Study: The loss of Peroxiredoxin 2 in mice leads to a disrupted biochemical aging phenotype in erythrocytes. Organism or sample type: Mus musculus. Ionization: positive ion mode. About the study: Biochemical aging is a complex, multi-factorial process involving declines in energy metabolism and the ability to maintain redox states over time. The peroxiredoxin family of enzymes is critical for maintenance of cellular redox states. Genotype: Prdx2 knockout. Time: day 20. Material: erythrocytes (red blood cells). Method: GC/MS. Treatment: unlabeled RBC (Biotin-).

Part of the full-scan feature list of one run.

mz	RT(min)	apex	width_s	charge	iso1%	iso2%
189.1	3.72	3.0e6	1	-	-	-
191.1	3.72	2.6e6	1	-	-	-
207.1	3.72	2.2e6	1	1	19	13
59.1	3.72	1.9e6	1	1	8	9
131.1	3.72	1.9e6	1	-	-	-
174.2	3.72	1.4e6	1	-	-	-
206.1	3.72	1.4e6	1	-	-	-
117.0	3.72	1.3e6	1	-	-	-
115.0	3.72	1.2e6	1	-	-	-
192.1	3.72	8.3e5	1	-	-	-
71.0	3.72	8.3e5	1	-	-	-
87.1	3.72	8.1e5	1	-	-	-
103.0	3.72	6.8e5	1	-	-	-
119.0	3.72	6.6e5	1	-	-	-
188.2	3.72	6.4e5	2	-	-	-
204.2	3.72	5.4e5	1	-	-	-
145.1	3.72	5.4e5	1	-	-	-
85.2	3.72	3.2e5	1	-	-	-
225.2	3.72	3.1e5	1	-	-	-
101.0	3.72	3.1e5	1	-	-	-
146.8	3.87	3.5e5	1	-	-	-
100.1	3.88	6.3e5	2	-	-	-
58.1	3.89	1.6e7	1	1	5	-
72.1	3.89	4.0e6	2	-	-	-
115.1	3.89	2.4e6	2	1	8	-
56.1	3.89	2.4e6	1	-	-	-
183.1	3.89	2.2e6	2	1	7	-
126.1	3.89	1.5e6	2	1	12	1
57.1	3.89	1.1e6	2	-	-	-
169.1	3.89	7.1e5	1	-	-	-
198.2	3.89	6.6e5	1	1	18	-
86.1	3.89	5.6e6	1	1	7	1
69.0	3.89	2.2e6	1	-	-	-
183.2	3.89	1.8e6	2	1	8	-
85.1	3.89	1.0e6	1	-	-	-
70.1	3.89	7.3e5	1	-	-	-
78.0	3.89	7.1e5	1	-	-	-
71.1	3.89	5.2e5	2	-	-	-
55.1	3.89	3.7e5	1	-	-	-
75.0	3.96	8.1e5	2	-	-	-
129.1	3.96	3.8e5	1	1	10	18
72.1	4.03	2.2e6	1	-	-	-
86.1	4.03	8.4e5	1	-	-	-
58.1	4.04	7.9e5	1	-	-	-
126.1	4.04	6.9e5	1	1	10	-
56.1	4.04	5.8e5	1	-	-	-
71.6	4.08	3.9e5	2	-	-	-
73.0	4.09	1.9e7	1	1	8	5
147.1	4.09	1.2e7	1	-	-	-
262.2	4.09	3.1e6	1	1	29	13
174.1	4.09	3.0e6	1	1	17	8
151.1	4.09	2.6e6	1	1	15	7
148.1	4.09	2.5e6	1	-	-	-
77.0	4.09	2.3e6	1	1	7	3
266.1	4.09	1.5e6	1	1	18	11
100.0	4.09	1.4e6	1	-	-	-
149.1	4.09	1.1e6	1	-	-	-
131.1	4.09	1.1e6	1	-	-	-
221.1	4.09	8.0e5	1	1	22	20
145.1	4.09	5.8e5	1	-	-	-
168.1	4.09	5.4e5	1	1	14	15
133.0	4.09	5.0e5	1	-	-	-
150.1	4.09	4.5e5	1	-	-	-
59.1	4.09	4.3e5	1	-	-	-
132.0	4.09	3.8e5	1	-	-	-
117.0	4.09	3.7e5	1	-	-	-
71.0	4.09	3.2e5	1	-	-	-
261.2	4.09	3.2e5	1	-	-	-
135.1	4.09	3.1e5	2	-	-	-
265.2	4.09	3.1e5	1	-	-	-
72.0	4.09	1.2e6	2	-	-	-
145.9	4.09	1.2e6	1	-	-	-
207.1	4.16	1.1e6	2	-	-	-
208.1	4.16	3.3e5	1	-	-	-
86.1	4.22	9.3e5	1	1	5	2
207.1	4.32	9.2e5	2	1	22	-
174.1	4.34	7.0e5	1	-	-	-
130.2	4.34	5.3e5	1	-	-	-
116.1	4.36	2.2e6	1	-	-	-
145.3	4.36	1.5e6	1	-	-	-
101.1	4.36	7.5e5	1	-	-	-
57.1	4.36	5.3e5	2	-	-	-
73.0	4.37	4.8e7	1	1	8	10
147.1	4.37	3.7e7	1	1	16	9
117.0	4.37	3.1e7	1	1	10	4
191.1	4.37	6.6e6	1	-	-	-
72.1	4.37	5.1e6	1	-	-	-
66.1	4.37	4.6e6	1	-	-	-
190.2	4.37	4.0e6	1	-	-	-
59.1	4.37	2.2e6	1	-	-	-
88.1	4.37	2.1e6	1	1	10	-
133.0	4.37	2.0e6	1	1	18	9
192.2	4.37	1.8e6	1	-	-	-
219.1	4.37	1.6e6	1	1	16	9
58.1	4.37	1.4e6	1	-	-	-
115.1	4.37	1.1e6	1	-	-	-
55.1	4.37	9.6e5	1	-	-	-
61.0	4.37	7.1e5	1	1	8	8
87.1	4.37	6.5e5	1	-	-	-
102.0	4.37	6.3e5	1	-	-	-
145.0	4.37	6.2e5	2	-	-	-
193.2	4.37	6.2e5	1	1	14	2
52.1	4.37	6.1e5	1	-	-	-
67.0	4.37	5.9e5	1	-	-	-
70.1	4.37	4.7e5	1	-	-	-
57.0	4.37	4.6e5	2	-	-	-
129.0	4.37	3.9e5	1	-	-	-
188.9	4.37	3.8e5	1	-	-	-
103.0	4.37	3.8e5	1	1	14	-
144.3	4.37	3.8e5	1	-	-	-
188.1	4.37	3.3e5	2	-	-	-
60.1	4.37	3.2e5	1	-	-	-
131.1	4.37	1.2e6	1	-	-	-
71.2	4.37	6.8e5	2	-	-	-
65.3	4.37	4.8e5	1	-	-	-
132.1	4.37	4.1e5	2	-	-	-
71.8	4.46	4.6e5	2	-	-	-
192.1	4.47	1.9e6	1	1	21	11
188.2	4.47	7.0e5	1	-	-	-
102.2	4.47	3.4e5	1	-	-	-
146.2	4.47	3.1e5	2	-	-	-
73.0	4.47	1.4e7	1	1	9	6
147.1	4.47	2.7e6	1	1	17	9
103.1	4.47	2.5e6	1	1	11	7
77.0	4.47	1.6e6	1	1	9	6
272.1	4.47	6.3e5	1	1	18	7
242.1	4.47	4.4e5	1	1	29	15
100.1	4.47	4.3e5	1	-	-	-
56.1	4.47	4.0e5	1	-	-	-
59.1	4.47	3.2e5	1	-	-	-
72.1	4.48	5.5e5	2	-	-	-
191.1	4.48	3.2e5	1	-	-	-
147.0	4.61	1.4e6	1	1	15	-
188.2	4.70	5.6e5	1	1	21	-
72.1	4.70	5.5e5	1	-	-	-
73.0	4.70	2.8e6	1	-	-	-
143.2	4.70	2.2e6	1	1	14	-
70.0	4.70	4.4e5	1	-	-	-
56.1	4.70	3.6e5	1	-	-	-
119.1	4.73	3.7e5	2	-	-	-
86.1	4.74	1.3e8	1	1	6	-
73.0	4.74	4.7e7	1	1	9	6
198.1	4.74	1.7e7	1	1	13	4
77.0	4.74	1.3e7	1	1	13	5
58.1	4.74	1.0e7	1	-	-	-
57.1	4.74	5.9e6	1	-	-	-
127.0	4.74	3.4e6	1	1	10	-
84.2	4.74	3.0e6	2	-	-	-
71.2	4.74	2.7e6	1	-	-	-
130.1	4.74	2.3e6	1	1	17	4
170.1	4.74	2.0e6	1	1	10	4
59.1	4.74	1.5e6	1	-	-	-
255.1	4.74	1.4e6	1	1	18	5
143.0	4.74	8.1e5	1	-	-	-
63.1	4.74	8.1e5	1	-	-	-
83.1	4.74	7.2e5	1	-	-	-
196.2	4.74	6.9e5	1	-	-	-
197.0	4.74	6.6e5	1	-	-	-
99.1	4.74	6.4e5	1	-	-	-
100.1	4.74	6.1e5	1	1	13	20
270.2	4.74	5.9e5	1	1	15	12
68.2	4.74	5.1e5	1	-	-	-
149.2	4.74	4.7e5	2	1	15	12
126.1	4.74	4.3e5	2	-	-	-
81.1	4.74	3.3e5	1	-	-	-
194.9	4.74	3.1e5	2	-	-	-
85.0	4.74	1.5e7	1	-	-	-
56.1	4.74	9.5e6	1	-	-	-
72.1	4.74	8.9e6	1	-	-	-
70.1	4.74	5.5e6	1	-	-	-
120.0	4.74	3.3e6	1	1	12	5
69.0	4.74	2.6e6	1	-	-	-
76.1	4.74	2.1e6	1	-	-	-
55.1	4.74	1.4e6	1	-	-	-
113.1	4.74	1.3e6	1	-	-	-
54.1	4.74	1.0e6	1	-	-	-
83.6	4.74	7.6e5	1	-	-	-
50.4	4.74	4.2e5	1	-	-	-
107.0	4.74	4.0e5	1	-	-	-
116.1	4.76	9.8e6	1	1	11	4
147.1	4.76	1.9e6	2	1	17	-
190.1	4.76	6.2e5	1	-	-	-
115.0	4.76	4.5e5	2	-	-	-
170.2	4.78	3.5e5	1	1	9	-
75.0	4.86	9.1e5	2	-	-	-
55.1	4.86	7.6e5	1	-	-	-
67.0	4.86	7.3e5	1	1	8	-
82.1	4.86	5.8e5	1	-	-	-
81.1	4.86	5.0e5	1	-	-	-
59.1	4.86	3.1e5	2	-	-	-
143.1	4.89	2.1e6	1	1	12	4
72.1	4.89	5.2e5	2	-	-	-
70.1	4.89	4.4e5	1	-	-	-
204.2	4.92	3.8e5	1	-	-	-
101.1	4.92	3.5e5	2	-	-	-
102.1	4.93	4.9e6	1	1	12	5
73.1	4.93	4.3e6	1	-	-	-
147.1	4.93	2.2e6	1	1	17	10
74.1	4.93	6.5e5	1	-	-	-
66.0	4.93	3.7e5	1	-	-	-
59.1	4.93	3.5e5	1	-	-	-
176.1	4.93	3.1e5	1	-	-	-
72.2	5.02	4.4e5	3	-	-	-
188.2	5.02	3.3e5	2	1	14	-
174.2	5.02	3.2e5	1	1	13	-
130.1	5.02	6.1e5	1	-	-	-
355.2	5.04	4.5e5	2	-	-	-
267.1	5.04	6.1e5	1	1	27	24
158.2	5.09	6.1e5	1	-	-	-
86.1	5.11	1.3e6	1	1	10	-
191.2	5.13	4.6e5	1	-	-	-
281.1	5.32	5.2e5	1	1	22	21
147.1	5.32	1.1e6	1	-	-	-
91.1	5.33	2.9e6	1	-	-	-
92.1	5.33	2.0e6	1	1	8	2
148.2	5.33	1.0e6	1	1	15	3
65.1	5.33	3.9e5	1	-	-	-
241.1	5.40	3.9e5	2	1	20	8
225.1	5.43	6.6e5	1	1	21	10
222.1	5.43	4.8e5	2	-	-	-
73.0	5.43	5.3e6	1	1	10	13
221.1	5.43	1.8e6	1	1	19	19
207.1	5.43	7.9e5	2	1	20	25
248.1	5.43	7.5e5	2	1	29	12
72.1	5.43	5.2e5	2	-	-	-
336.1	5.43	5.1e5	1	1	30	20
151.0	5.43	4.7e5	1	1	19	6
77.0	5.43	4.1e5	2	-	-	-
220.4	5.43	3.2e5	2	-	-	-
126.1	5.46	3.7e5	2	1	17	19
58.1	5.46	3.4e5	1	-	-	-
207.1	5.57	7.0e5	3	1	24	29
205.1	5.57	4.6e5	1	-	-	-
73.0	5.57	5.5e6	1	1	10	-
221.1	5.57	3.5e6	1	1	19	14
225.1	5.57	1.8e6	1	1	22	11
147.1	5.57	1.1e6	1	1	18	-
248.1	5.57	9.3e5	1	1	29	12
72.1	5.57	5.4e5	1	-	-	-
77.0	5.57	5.1e5	1	1	13	-
224.1	5.57	3.4e5	1	-	-	-
100.1	5.57	3.1e5	1	1	12	-
198.2	5.63	5.4e5	1	-	-	-
72.2	5.64	4.2e5	1	-	-	-
73.0	5.64	2.7e6	2	1	10	-
147.1	5.64	1.6e6	1	1	18	7
192.1	5.64	3.3e5	1	-	-	-
103.1	5.64	3.2e5	1	-	-	-
151.0	5.64	3.2e5	1	-	-	-
281.1	5.65	3.4e5	1	-	-	-
211.0	5.80	7.6e5	1	1	11	10
174.2	5.82	1.4e6	1	-	-	-
147.1	5.98	1.9e6	2	-	-	-
189.1	5.98	8.0e5	2	1	23	18
148.1	5.98	4.2e5	2	-	-	-
171.1	5.98	4.1e5	1	1	17	-
146.2	5.98	3.7e5	2	-	-	-
77.0	6.04	3.1e5	1	-	-	-
100.1	6.13	8.0e5	1	1	7	-
75.0	6.16	1.2e6	2	-	-	-
201.2	6.16	6.7e5	1	1	20	4
117.1	6.16	4.7e5	1	1	14	10
297.4	6.19	2.7e6	2	-	-	-
130.6	6.19	3.3e5	2	-	-	-
299.1	6.19	1.0e8	1	1	23	12
72.0	6.19	2.8e6	1	-	-	-
313.0	6.19	1.8e6	1	-	-	-
296.6	6.19	1.8e6	2	-	-	-
295.7	6.19	1.6e6	2	-	-	-
294.8	6.19	8.8e5	1	-	-	-
269.1	6.19	6.1e5	1	1	30	17
292.5	6.19	3.7e5	1	-	-	-
253.1	6.19	3.1e5	2	1	27	-
73.0	6.20	4.1e7	1	1	9	6
314.1	6.20	1.1e7	1	1	23	13
298.1	6.20	1.1e7	1	-	-	-
133.0	6.20	7.5e6	1	1	16	-
283.1	6.20	6.4e6	1	1	24	14
211.0	6.20	6.1e6	1	1	13	9
207.1	6.20	5.7e6	1	1	24	23
147.1	6.20	4.1e6	1	1	17	13
193.1	6.20	4.1e6	1	1	21	25
191.1	6.20	3.5e6	1	-	-	-
91.1	6.20	3.5e6	1	-	-	-
135.0	6.20	2.5e6	1	1	13	-
92.1	6.20	2.3e6	1	1	9	2
225.1	6.20	2.2e6	1	1	21	30
131.1	6.20	1.7e6	1	-	-	-
59.1	6.20	1.5e6	1	1	10	27
115.0	6.20	1.4e6	1	-	-	-
205.1	6.20	1.4e6	2	-	-	-
189.1	6.20	1.4e6	1	-	-	-
192.1	6.20	1.4e6	1	-	-	-
206.3	6.20	1.3e6	1	-	-	-
181.0	6.20	1.3e6	1	1	23	-
119.0	6.20	1.2e6	1	-	-	-
77.0	6.20	1.2e6	2	-	-	-
132.1	6.20	1.0e6	1	-	-	-
210.1	6.20	9.3e5	2	-	-	-
137.0	6.20	9.3e5	1	1	14	11
117.0	6.20	9.2e5	2	-	-	-
71.1	6.20	8.6e5	1	-	-	-
162.2	6.20	8.5e5	1	-	-	-
103.0	6.20	8.3e5	1	-	-	-
295.3	6.20	8.2e5	2	-	-	-
294.4	6.20	7.9e5	2	-	-	-
221.1	6.20	7.7e5	1	-	-	-
151.1	6.20	7.5e5	1	1	11	25
190.2	6.20	7.4e5	1	-	-	-
121.0	6.20	7.3e5	1	-	-	-
105.0	6.20	7.1e5	1	-	-	-
282.1	6.20	6.4e5	2	-	-	-
146.3	6.20	6.0e5	1	-	-	-
165.0	6.20	5.0e5	1	-	-	-
293.9	6.20	4.7e5	1	-	-	-
58.1	6.20	4.7e5	1	-	-	-
179.0	6.20	4.6e5	1	-	-	-
180.1	6.20	4.5e5	1	-	-	-
177.0	6.20	4.2e5	1	-	-	-
57.1	6.20	4.1e5	1	-	-	-
116.1	6.20	4.1e5	1	-	-	-
163.1	6.20	4.0e5	1	-	-	-
183.1	6.20	4.0e5	1	1	13	-
166.9	6.20	3.6e5	2	1	14	14
120.1	6.20	3.5e5	1	-	-	-
281.1	6.20	3.5e5	1	-	-	-
188.2	6.20	3.3e5	1	-	-	-
65.2	6.20	3.2e5	1	-	-	-
76.1	6.20	3.2e5	1	-	-	-
223.2	6.20	3.1e5	1	-	-	-
78.1	6.20	3.4e5	1	-	-	-
127.1	6.22	3.7e5	1	-	-	-
70.1	6.23	6.8e5	1	-	-	-
189.2	6.33	5.2e5	1	-	-	-
221.2	6.33	4.4e5	1	1	24	-
263.2	6.33	3.2e5	1	1	23	12
147.1	6.33	8.0e5	2	-	-	-
73.0	6.41	1.9e6	3	-	-	-
77.0	6.41	3.4e5	1	-	-	-
142.1	6.44	2.7e6	1	1	14	5
112.1	6.46	7.5e5	1	1	10	-
98.2	6.46	3.5e5	1	1	12	-
341.0	6.46	4.5e5	2	-	-	-
174.2	6.50	4.0e5	1	-	-	-
147.1	6.56	9.4e5	2	1	16	8
73.0	6.76	3.5e6	2	1	8	-
207.1	6.76	2.1e6	2	1	23	15
295.1	6.76	3.9e5	2	-	-	-
72.1	6.78	3.5e5	2	-	-	-
203.1	6.91	3.2e5	1	-	-	-
73.0	6.91	3.8e6	1	1	11	15
204.2	6.91	3.0e6	1	1	20	12
218.2	6.91	1.8e6	1	1	24	10
147.1	6.91	9.0e5	2	1	19	10
100.1	6.91	4.3e5	2	-	-	-
188.2	6.91	3.7e5	1	-	-	-
256.2	6.92	7.6e5	1	1	19	15
72.1	6.92	3.6e5	2	-	-	-
241.1	6.92	2.8e6	1	1	20	11
255.1	6.92	4.1e5	2	-	-	-
216.1	7.04	3.1e5	1	1	17	-
112.1	7.10	6.3e5	1	1	8	-
73.1	7.11	1.5e6	1	1	10	-
218.1	7.11	6.1e5	1	-	-	-
219.2	7.11	3.5e5	1	-	-	-
117.0	7.11	3.3e5	1	1	13	18
86.2	7.12	3.1e5	1	-	-	-
244.2	7.40	3.3e5	1	1	10	6
126.2	7.41	5.9e5	1	1	11	-
126.1	7.42	6.8e5	2	1	10	-
73.0	7.46	6.7e5	4	-	-	-
71.1	7.74	4.1e5	1	-	-	-
72.2	7.75	3.8e5	2	-	-	-
281.1	7.76	3.5e5	2	-	-	-
147.1	7.82	9.8e5	2	-	-	-
189.7	7.83	3.3e5	1	-	-	-
92.1	7.83	3.3e6	1	1	8	-
91.1	7.83	3.2e6	1	-	-	-
190.2	7.83	9.3e5	1	1	20	4
57.2	7.83	5.2e5	1	-	-	-
65.1	7.83	3.1e5	1	-	-	-
281.1	7.84	1.1e6	1	1	31	20
90.3	7.84	3.9e5	1	-	-	-
133.1	7.84	3.5e5	1	-	-	-
77.0	7.84	3.2e5	1	-	-	-
73.0	7.84	2.6e6	1	1	7	-
73.0	7.89	2.1e6	1	1	9	19
147.1	7.89	9.4e5	2	-	-	-
147.1	8.08	7.6e5	2	1	19	-
196.2	8.08	6.3e6	1	1	18	5
73.0	8.08	3.2e6	1	1	11	-
77.0	8.08	4.5e5	1	-	-	-
270.2	8.08	3.4e5	1	1	17	8
72.1	8.08	3.1e5	1	-	-	-
73.0	8.13	4.8e6	1	1	11	15
232.1	8.13	3.8e6	1	1	21	9
218.1	8.13	9.9e5	1	1	17	14
100.0	8.13	8.5e5	1	1	12	5
202.2	8.13	3.9e5	1	1	24	-
188.3	8.13	3.4e5	2	-	-	-
